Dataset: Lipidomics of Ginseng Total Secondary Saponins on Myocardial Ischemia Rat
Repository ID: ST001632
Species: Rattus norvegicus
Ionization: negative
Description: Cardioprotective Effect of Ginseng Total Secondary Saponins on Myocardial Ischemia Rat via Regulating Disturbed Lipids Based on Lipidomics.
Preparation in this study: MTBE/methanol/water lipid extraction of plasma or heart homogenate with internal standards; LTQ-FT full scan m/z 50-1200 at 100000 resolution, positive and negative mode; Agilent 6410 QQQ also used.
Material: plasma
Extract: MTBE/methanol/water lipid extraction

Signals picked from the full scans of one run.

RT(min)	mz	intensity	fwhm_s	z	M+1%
12.82	856.675	2.6e3	8	-	-
12.82	856.493	2.3e3	7	-	-
12.82	791.580	1.7e3	5	-	-
12.83	422.304	6.7e3	4	2	50
12.83	908.601	4.2e3	5	-	-
12.83	949.673	4.1e3	7	-	-
12.83	791.492	2.6e3	4	-	-
12.83	915.573	2.5e3	6	-	-
12.83	857.513	1.9e3	4	-	-
12.85	899.615	5.9e3	4	-	-
12.85	601.393	4.2e3	7	-	-
12.85	861.599	4.0e3	6	1	69
12.85	854.633	2.7e3	6	-	-
12.85	792.532	1.9e3	4	-	-
12.85	871.657	1.8e3	6	-	-
12.85	762.515	1.6e3	5	-	-
12.87	939.643	4.1e3	7	-	-
12.87	780.557	4.0e3	5	-	-
12.90	864.550	6.7e3	4	-	-
12.90	807.553	5.2e3	4	-	-
12.90	870.669	2.3e3	6	-	-
12.90	854.517	1.9e3	6	-	-
12.92	891.598	7.8e3	6	1	52
12.92	794.572	6.3e3	5	1	60
12.94	890.567	6.8e3	8	-	-
12.94	793.601	3.7e3	9	-	-
12.94	857.199	2.6e3	8	-	-
12.94	832.256	2.5e3	4	2	91
12.96	916.570	6.2e3	5	-	-
12.96	833.695	3.7e3	4	-	-
12.96	832.344	3.0e3	4	3	228
12.96	743.608	3.0e3	7	-	-
12.96	832.387	2.7e3	5	3	128
12.96	832.909	2.2e3	4	1	62
12.96	832.306	2.1e3	4	2	103
12.96	832.198	2.1e3	4	-	-
12.97	833.661	4.3e3	8	-	-
12.97	880.213	4.1e3	4	-	-
12.97	830.568	3.6e3	9	-	-
12.97	832.283	1.8e3	7	-	-
12.97	826.538	1.7e3	13	-	-
12.99	429.311	6.6e3	6	-	-
12.99	856.702	6.1e3	4	-	-
12.99	842.629	4.1e3	19	-	-
12.99	855.448	3.3e3	5	3	122
12.99	855.921	2.9e3	4	-	-
12.99	855.410	2.8e3	8	3	207
12.99	855.867	2.7e3	5	1	78
12.99	856.043	2.2e3	7	2	100
12.99	856.305	1.8e3	7	2	147
12.99	414.829	1.7e3	6	-	-
12.99	856.936	1.7e3	5	-	-
13.01	939.622	7.8e3	6	-	-
13.01	821.627	2.2e3	9	-	-
13.01	855.995	2.1e3	4	-	-
13.01	855.898	2.1e3	7	2	98
13.01	829.522	2.0e3	8	-	-
13.01	854.630	1.4e3	7	-	-
13.02	848.596	6.9e3	7	-	-
13.02	769.624	6.1e3	8	1	47
13.02	894.673	5.2e3	6	-	-
13.02	875.614	4.3e3	7	-	-
13.02	882.682	3.9e3	6	-	-
13.02	874.612	2.3e3	14	-	-
13.02	856.025	1.7e3	6	2	139
13.04	800.626	5.4e3	4	-	-
13.04	991.636	5.2e3	7	-	-
13.04	944.676	3.4e3	8	-	-
13.06	754.577	6.6e3	5	1	43
13.06	851.564	6.6e3	15	-	-
13.06	805.646	5.3e3	6	-	-
13.06	826.642	4.9e3	6	1	74
13.06	940.646	4.3e3	16	-	-
13.06	881.676	3.4e3	5	-	-
13.06	888.594	2.5e3	5	-	-
13.06	767.607	2.1e3	5	-	-
13.06	713.454	1.1e3	6	-	-
13.08	770.571	3.7e3	8	-	-
13.08	717.478	2.2e3	13	-	-
13.08	413.279	1.8e3	10	-	-
13.08	792.493	1.7e3	5	-	-
13.08	848.651	1.3e3	5	-	-
13.09	627.409	5.3e3	17	-	-
13.09	896.639	4.9e3	5	-	-
13.09	943.674	4.5e3	5	-	-
13.09	737.558	4.2e3	10	1	57
13.09	914.609	3.0e3	13	-	-
13.09	791.601	2.7e3	4	-	-
13.09	922.655	2.5e3	4	-	-
13.09	892.674	1.8e3	4	-	-
13.09	895.551	1.8e3	9	-	-
13.11	849.671	6.3e3	4	-	-
13.11	816.612	4.6e3	7	1	64
13.11	844.562	3.9e3	12	-	-
13.11	872.579	3.7e3	11	1	79
13.11	860.600	2.5e3	3	-	-
13.11	866.661	2.2e3	4	-	-
13.11	934.656	2.0e3	4	-	-
13.11	843.545	1.7e3	8	-	-
13.11	713.457	1.5e3	9	-	-
13.13	888.679	6.8e3	4	1	52
13.13	782.599	4.3e3	4	-	-
13.13	899.583	3.9e3	16	-	-
13.13	937.663	3.8e3	5	-	-
13.13	865.570	2.1e3	9	-	-
13.13	863.554	2.0e3	7	-	-
13.15	421.835	4.0e3	5	-	-
13.15	936.632	3.9e3	4	-	-
13.15	898.655	3.2e3	4	-	-
13.15	848.579	3.1e3	10	1	68
13.15	842.673	2.9e3	4	-	-
13.15	918.611	2.9e3	7	-	-
13.15	923.583	2.8e3	13	-	-
13.15	840.531	8.5e2	8	-	-
13.15	844.490	7.4e2	8	-	-
13.17	783.640	6.3e3	7	1	53
13.17	979.637	5.4e3	7	1	73
13.17	927.622	5.0e3	8	-	-
13.17	928.641	4.2e3	4	-	-
13.17	882.672	4.1e3	7	-	-
13.17	891.590	3.3e3	4	-	-
13.17	969.607	2.7e3	7	-	-
13.17	887.685	1.9e3	7	-	-
13.17	845.566	1.8e3	12	-	-
13.17	816.532	1.1e3	8	-	-
13.17	844.542	1.0e3	4	-	-
13.18	870.549	5.0e3	15	-	-
13.18	826.679	3.9e3	7	-	-
13.18	894.548	3.5e3	12	-	-
13.18	593.355	2.7e3	10	-	-
13.18	792.532	2.4e3	13	-	-
13.18	819.549	2.3e3	8	-	-
13.20	805.582	5.2e3	7	-	-
13.20	893.586	2.8e3	5	-	-
13.20	836.534	2.5e3	4	-	-
13.20	861.550	1.5e3	14	-	-
13.22	928.626	7.2e3	4	-	-
13.22	850.610	4.8e3	4	-	-
13.22	603.390	1.8e3	8	-	-
13.22	802.540	1.7e3	12	-	-
13.26	856.755	2.4e3	12	3	80
13.27	901.703	7.0e3	7	-	-
13.27	858.770	6.9e3	6	-	-
13.27	858.541	5.9e3	7	1	38
13.27	858.788	5.6e3	6	-	-
13.27	857.923	5.6e3	8	2	92
13.27	857.947	5.4e3	7	3	85
13.27	730.577	4.4e3	6	-	-
13.27	857.993	4.0e3	7	3	83
13.27	857.341	3.9e3	7	1	68
13.27	858.262	3.9e3	7	3	204
13.27	857.132	3.5e3	5	3	176
13.27	858.039	3.5e3	8	3	88
13.27	857.320	3.3e3	8	-	-
13.27	857.069	2.8e3	6	3	176
13.27	857.268	2.8e3	7	-	-
13.27	925.608	2.5e3	7	-	-
13.27	858.301	2.3e3	8	-	-
13.27	857.047	1.6e3	8	3	235
13.29	857.887	6.7e3	6	2	72
13.29	857.962	5.6e3	6	2	68
13.29	857.916	4.7e3	7	2	110
13.29	858.443	4.6e3	7	3	148
13.29	857.391	4.6e3	7	2	122
13.29	858.487	4.4e3	7	3	111
13.29	858.461	4.4e3	6	3	129
13.29	858.851	4.2e3	7	-	-
13.29	858.073	4.1e3	8	3	96
13.29	857.982	4.1e3	7	2	107
13.29	858.019	3.9e3	7	3	90
13.29	858.007	3.8e3	5	3	106
13.29	858.210	3.5e3	7	3	186
13.29	856.950	3.5e3	3	3	101
13.29	857.234	3.5e3	6	1	73
13.29	858.982	3.4e3	5	-	-
13.29	858.141	3.0e3	6	3	126
13.29	858.194	3.0e3	7	3	200
13.29	857.154	2.8e3	6	3	244
13.29	859.011	2.8e3	7	-	-
13.29	858.230	2.8e3	8	3	219
13.29	857.020	2.8e3	9	3	162
13.29	856.887	2.4e3	7	3	105
13.29	856.969	2.2e3	8	3	180
13.29	832.725	2.1e3	5	-	-
13.31	870.670	6.8e3	7	-	-
13.31	857.366	5.6e3	7	2	106
13.31	857.936	5.2e3	8	3	88
13.31	857.298	4.4e3	6	1	67
13.31	858.060	4.2e3	6	3	115
13.31	858.114	4.0e3	6	3	110
13.31	678.502	3.8e3	9	-	-
13.31	857.331	3.7e3	8	1	71
13.31	858.290	3.5e3	6	2	153
13.31	858.029	3.5e3	7	3	89
13.31	857.259	3.1e3	5	-	-
13.31	857.179	2.8e3	7	1	83
13.31	858.412	2.7e3	9	2	125
13.31	857.058	2.7e3	8	3	145
13.31	858.994	2.3e3	8	2	121
13.31	863.649	2.2e3	6	-	-
13.31	856.780	1.9e3	8	3	88
13.31	857.168	1.5e3	6	-	-
13.32	875.598	4.7e3	15	-	-
13.32	858.087	3.7e3	10	3	139
13.32	858.433	3.3e3	7	2	108
13.32	858.166	2.8e3	9	3	178
13.32	857.139	1.7e3	7	-	-
13.32	857.192	1.6e3	10	-	-
13.34	762.514	5.2e3	9	-	-
13.34	889.618	4.6e3	10	-	-
13.34	950.675	3.5e3	31	-	-
13.36	638.573	7.7e3	5	-	-
13.36	769.624	6.8e3	6	1	48
13.36	942.658	5.8e3	13	-	-
13.36	462.831	3.0e3	5	-	-
13.37	680.576	7.5e3	4	-	-
13.37	808.668	6.2e3	4	-	-
13.37	602.387	4.0e3	9	-	-
13.37	922.661	4.0e3	5	-	-
13.37	904.574	2.6e3	24	-	-
13.37	833.612	2.2e3	14	-	-
13.39	844.644	6.1e3	6	-	-
13.39	818.629	6.0e3	5	-	-
13.39	782.608	5.5e3	4	-	-
13.39	896.646	4.4e3	6	1	83
13.39	874.645	1.7e3	7	-	-
13.39	871.581	1.6e3	5	-	-
13.41	924.671	7.1e3	4	-	-
13.41	804.578	6.4e3	25	1	49
13.41	927.682	4.8e3	5	-	-
13.41	870.549	3.2e3	15	-	-
13.41	922.580	3.0e3	15	-	-
13.41	844.562	2.5e3	14	-	-
13.41	748.571	2.1e3	13	-	-
13.43	820.646	4.9e3	5	-	-
13.43	887.554	2.3e3	12	-	-
13.43	829.582	1.6e3	6	-	-
13.44	791.491	6.1e3	17	1	45
13.44	888.683	4.7e3	6	-	-
13.44	920.627	3.6e3	10	-	-
13.44	846.955	1.2e3	5	-	-
13.46	846.726	5.9e3	5	-	-
13.46	940.646	5.4e3	35	-	-
13.46	435.846	3.8e3	7	-	-
13.46	889.701	3.5e3	7	-	-
13.46	846.769	3.2e3	5	-	-
13.46	846.823	2.8e3	6	-	-
13.46	846.520	2.8e3	4	3	92
13.46	845.905	2.7e3	4	-	-
13.46	845.364	2.6e3	5	2	136
13.46	845.347	2.3e3	4	2	133
13.46	846.840	2.2e3	7	-	-
13.46	845.262	2.1e3	5	-	-
13.46	845.141	1.4e3	9	3	209
13.46	713.531	9.4e2	12	-	-
13.48	885.694	7.4e3	15	-	-
13.48	890.694	6.1e3	6	1	53
13.48	846.622	4.5e3	5	-	-
13.48	638.610	4.3e3	4	-	-
13.48	846.778	4.1e3	5	-	-
13.48	846.795	3.0e3	4	-	-
13.48	845.421	3.0e3	5	3	239
13.48	845.978	2.8e3	4	-	-
13.48	846.804	2.8e3	5	-	-
13.48	846.865	2.7e3	5	-	-
13.48	845.879	2.6e3	4	-	-
13.48	845.918	2.6e3	6	-	-
13.48	845.940	2.4e3	4	-	-
13.48	845.387	2.4e3	5	2	124
13.48	846.829	1.9e3	4	-	-
13.48	847.204	1.1e3	5	-	-
13.50	664.625	5.0e3	7	-	-
13.50	456.832	2.7e3	6	-	-
13.50	846.025	1.5e3	9	2	107
13.50	845.281	1.4e3	5	-	-
13.50	713.449	1.2e3	10	-	-
13.51	898.580	3.7e3	9	1	58
13.51	830.563	2.5e3	12	-	-
13.53	828.694	6.8e3	5	-	-
13.53	942.688	5.0e3	5	1	53
13.53	652.589	4.3e3	3	-	-
13.53	855.660	4.2e3	12	1	57
13.53	893.606	4.0e3	10	-	-
13.53	971.622	3.5e3	9	-	-
13.53	900.715	3.0e3	4	-	-
13.53	894.548	2.8e3	4	-	-
13.53	919.608	2.3e3	7	-	-
13.53	713.544	9.1e2	10	-	-
13.55	910.661	7.0e3	4	-	-
13.55	868.689	3.0e3	4	-	-
13.55	863.653	2.7e3	4	-	-
13.55	852.577	2.6e3	4	-	-
13.55	792.533	2.1e3	14	-	-
13.55	742.540	1.9e3	11	-	-
13.57	756.593	7.8e3	5	1	47
13.57	593.356	5.2e3	16	-	-
13.57	732.592	4.4e3	4	-	-
13.57	757.624	3.2e3	7	-	-
13.57	862.650	2.9e3	5	-	-
13.57	804.564	2.4e3	14	-	-
13.57	568.362	2.2e3	12	-	-
13.57	871.581	2.1e3	5	-	-
13.57	628.412	1.7e3	5	-	-
13.57	413.279	1.7e3	4	-	-
13.61	717.478	3.7e3	26	-	-
13.61	919.664	1.9e3	13	-	-
13.62	1011.641	3.2e3	10	-	-
13.62	859.001	1.9e3	9	3	162
13.64	903.718	7.0e3	7	-	-
13.64	875.678	5.0e3	11	-	-
13.64	463.839	5.0e3	8	-	-
13.64	859.971	4.6e3	6	2	64
13.64	442.853	4.5e3	5	-	-
13.64	859.953	4.1e3	7	1	59
13.64	859.392	3.9e3	6	2	113
13.64	860.974	3.1e3	7	-	-
13.64	860.885	3.1e3	8	2	57
13.64	860.903	2.8e3	11	2	63
13.64	859.324	2.8e3	8	-	-
13.64	861.010	2.7e3	5	2	78
13.64	861.025	2.6e3	8	3	84
13.64	858.931	2.2e3	6	3	127
13.64	860.947	2.1e3	6	3	84
13.64	861.150	2.1e3	6	-	-
13.64	861.034	2.0e3	7	3	112
13.64	858.974	1.6e3	6	3	181
13.66	860.813	5.7e3	6	-	-
13.66	859.402	4.4e3	7	2	98
13.66	860.822	4.3e3	8	-	-
13.66	859.988	3.8e3	7	2	63
13.66	859.363	3.7e3	7	2	155
13.66	859.944	3.7e3	7	2	54
13.66	859.412	3.6e3	8	2	133
13.66	859.422	3.5e3	7	2	110
13.66	860.063	3.5e3	8	2	122
13.66	860.528	3.3e3	7	3	100
13.66	860.015	3.2e3	8	2	110
13.66	860.105	3.0e3	5	1	53
13.66	859.215	2.4e3	6	-	-
13.66	859.226	2.2e3	9	-	-
13.66	858.811	2.1e3	6	3	110
13.66	860.086	2.1e3	6	-	-
13.66	860.248	2.0e3	5	3	225
13.66	861.301	2.0e3	7	-	-
13.66	859.201	2.0e3	8	-	-
13.66	861.127	1.9e3	5	3	82
13.66	858.912	1.9e3	7	3	165
13.66	860.291	1.9e3	7	-	-
13.66	859.135	1.9e3	8	-	-
13.66	858.545	1.8e3	6	2	146
13.66	858.710	1.8e3	5	3	150
13.66	859.105	1.6e3	8	3	217
13.66	860.364	1.6e3	9	-	-
13.66	858.616	1.5e3	11	-	-
13.67	762.514	6.1e3	8	-	-
13.67	859.308	3.6e3	5	-	-
13.67	860.032	3.6e3	6	2	101
13.67	860.938	3.5e3	9	-	-
13.67	860.052	3.1e3	7	2	139
13.67	861.001	2.9e3	8	2	75
13.67	860.077	2.9e3	7	2	158
13.67	860.095	2.8e3	7	1	57
13.67	859.999	2.8e3	7	2	86
13.67	859.276	2.7e3	6	-	-
13.67	860.992	2.6e3	7	-	-
13.67	860.983	2.6e3	8	-	-
13.67	858.644	2.6e3	10	2	91
13.67	858.445	2.5e3	7	-	-
13.67	860.344	2.5e3	5	2	125
13.67	858.735	2.3e3	7	2	114
13.67	859.297	2.0e3	7	-	-
13.67	861.075	1.9e3	6	2	117
13.67	858.843	1.7e3	6	2	157
13.69	860.382	2.2e3	6	-	-
13.71	438.340	2.2e3	5	-	-
13.72	882.705	6.9e3	6	1	54
13.72	895.700	6.2e3	4	-	-
13.72	985.639	4.9e3	7	-	-
13.72	828.570	4.3e3	25	-	-
13.74	718.636	2.9e3	7	-	-
13.74	935.646	1.7e3	7	-	-
13.76	907.621	4.2e3	5	-	-
13.78	924.707	2.2e3	4	-	-
13.78	792.494	2.0e3	11	-	-
13.80	826.537	1.4e3	9	-	-
13.81	1009.684	7.8e3	8	1	66
13.81	912.719	7.5e3	5	1	46
13.81	668.621	6.7e3	4	1	59
13.81	957.670	6.7e3	7	1	50
13.81	436.859	4.0e3	8	-	-
13.81	826.532	1.1e3	13	-	-
13.83	738.663	7.2e3	7	1	49
13.83	751.658	6.2e3	5	-	-
13.83	999.655	3.7e3	7	1	59
13.83	948.658	3.3e3	5	-	-
13.83	921.638	3.1e3	8	1	58
13.83	858.708	1.5e3	7	-	-
13.85	829.560	7.7e3	40	-	-
13.85	813.687	6.8e3	5	1	42
13.85	1010.761	6.0e3	7	1	44
